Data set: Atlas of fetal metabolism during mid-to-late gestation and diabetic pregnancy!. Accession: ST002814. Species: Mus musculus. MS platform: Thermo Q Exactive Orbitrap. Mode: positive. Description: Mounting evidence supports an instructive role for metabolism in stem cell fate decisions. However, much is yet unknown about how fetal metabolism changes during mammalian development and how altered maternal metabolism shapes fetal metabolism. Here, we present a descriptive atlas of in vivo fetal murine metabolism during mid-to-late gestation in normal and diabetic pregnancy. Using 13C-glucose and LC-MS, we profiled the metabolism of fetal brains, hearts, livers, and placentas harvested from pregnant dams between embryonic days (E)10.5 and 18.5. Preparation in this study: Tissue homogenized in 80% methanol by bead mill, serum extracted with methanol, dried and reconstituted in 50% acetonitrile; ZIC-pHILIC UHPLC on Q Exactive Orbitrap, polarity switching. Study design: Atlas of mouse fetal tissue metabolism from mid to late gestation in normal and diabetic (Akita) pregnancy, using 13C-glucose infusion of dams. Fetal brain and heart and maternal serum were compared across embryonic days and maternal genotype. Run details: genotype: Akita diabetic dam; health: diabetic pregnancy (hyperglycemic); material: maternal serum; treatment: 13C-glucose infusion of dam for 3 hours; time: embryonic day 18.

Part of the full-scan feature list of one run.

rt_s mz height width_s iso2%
208 257.9797 6.8e4 29 -
208 261.0277 6.4e4 51 -
208 230.1014 5.3e4 45 -
208 313.1743 4.5e4 129 -
208 231.0427 3.4e4 20 -
208 283.2738 3.3e4 51 -
208 293.0967 2.4e4 23 -
208 253.0242 2.4e4 16 -
208 273.9535 2.3e4 20 -
208 197.0681 2.1e4 16 -
208 180.1013 2.0e4 70 -
208 295.1276 1.6e4 32 -
208 226.1066 1.6e4 39 -
208 318.1898 1.6e4 29 -
208 178.1069 1.5e4 22 -
212 256.1645 9.2e4 129 -
212 242.1128 7.2e4 48 -
212 227.1016 5.2e4 98 -
212 217.0813 4.7e4 64 -
212 226.1275 4.1e4 42 -
212 167.0445 3.3e4 42 -
212 177.1115 3.0e4 85 -
212 271.0921 2.7e4 45 -
212 240.0706 2.5e4 23 -
212 212.0524 2.3e4 29 -
212 122.0269 1.8e4 45 -
215 250.1275 1.3e5 48 -
215 213.0515 8.8e4 42 -
215 200.1639 5.7e4 39 -
215 256.1474 5.1e4 45 -
215 180.0860 5.0e4 117 -
215 380.0717 4.7e4 45 -
215 203.1019 3.4e4 76 -
215 267.0965 2.8e4 36 -
215 183.0760 2.7e4 45 -
215 360.1275 2.6e4 42 -
215 134.0099 2.5e4 32 -
215 245.0261 2.3e4 16 -
215 286.1387 1.9e4 51 -
215 245.1122 1.8e4 36 -
